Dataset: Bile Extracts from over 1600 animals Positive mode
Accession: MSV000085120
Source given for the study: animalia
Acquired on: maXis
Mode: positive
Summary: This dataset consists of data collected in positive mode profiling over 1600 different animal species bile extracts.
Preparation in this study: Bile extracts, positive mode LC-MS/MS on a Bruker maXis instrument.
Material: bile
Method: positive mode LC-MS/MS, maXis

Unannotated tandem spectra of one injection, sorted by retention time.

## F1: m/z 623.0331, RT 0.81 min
125.989 52
269.931 54
289.942 74
329.955 61
331.954 133
351.957 92
393.969 229
413.975 136
414.966 51
415.975 114
455.986 191
457.982 83
475.990 177
477.989 400
540.006 999
541.012 122
558.016 287
623.031 883

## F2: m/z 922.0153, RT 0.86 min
179.069 35
226.086 41
324.042 41
334.038 37
354.071 37
376.025 53
378.089 39
475.075 36
774.126 39
790.013 35
922.009 999

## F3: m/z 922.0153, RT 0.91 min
302.066 47
573.171 40
790.008 78
922.012 999

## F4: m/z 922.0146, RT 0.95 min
288.023 38
302.059 49
310.073 59
314.098 45
326.039 37
475.048 40
485.366 36
789.972 40
922.013 999

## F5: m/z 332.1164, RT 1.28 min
107.072 75
107.087 83
121.060 138
126.017 105
135.052 118
135.080 999
136.080 163
137.088 260
145.098 99
147.113 81
148.000 81
163.073 681
207.102 124
242.078 95
246.075 67
262.113 71
286.015 82
288.081 138

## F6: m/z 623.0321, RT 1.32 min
287.947 72
289.945 80
291.934 65
329.957 59
331.953 123
351.960 94
393.969 241
413.977 186
415.969 147
455.986 215
457.985 73
475.994 259
477.987 411
478.989 58
540.007 999
541.006 137
558.015 323
623.032 908

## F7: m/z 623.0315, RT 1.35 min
269.938 58
287.949 56
289.942 81
331.955 141
351.960 92
353.954 56
373.965 57
393.971 247
413.978 138
415.970 139
455.985 209
457.981 80
475.994 253
477.987 331
540.006 999
541.009 149
558.017 339
623.032 868

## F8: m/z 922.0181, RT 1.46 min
315.072 34
376.074 39
394.087 49
580.051 39
641.148 35
677.977 54
790.022 68
922.009 999

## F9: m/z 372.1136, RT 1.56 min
121.044 57
126.021 107
135.075 108
148.005 67
148.107 68
151.055 55
162.090 70
163.075 999
175.092 67
175.109 60
189.088 477
190.096 70
191.076 72
207.104 137
247.110 197
255.180 67
310.059 64
310.977 67

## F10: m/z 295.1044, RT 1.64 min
95.082 159
109.057 129
109.091 56
115.053 55
121.099 58
123.044 92
123.079 999
124.086 154
126.003 78
126.019 146
133.064 89
133.995 61
140.006 75
140.037 259
142.029 60
151.074 326
175.079 52
234.089 58

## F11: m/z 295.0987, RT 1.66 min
95.084 190
96.085 76
105.068 149
109.061 131
123.079 999
124.080 86
126.020 481
127.075 104
128.020 67
133.057 70
137.058 129
140.036 615
141.094 89
146.941 71
151.075 348
152.080 121
234.076 79
276.070 71

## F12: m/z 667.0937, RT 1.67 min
126.019 72
135.048 63
148.001 121
189.089 119
288.055 64
290.068 119
300.096 82
312.039 129
330.034 66
336.091 123
338.068 135
344.083 96
358.072 77
366.063 176
539.986 92
574.030 64
622.023 999
623.024 68
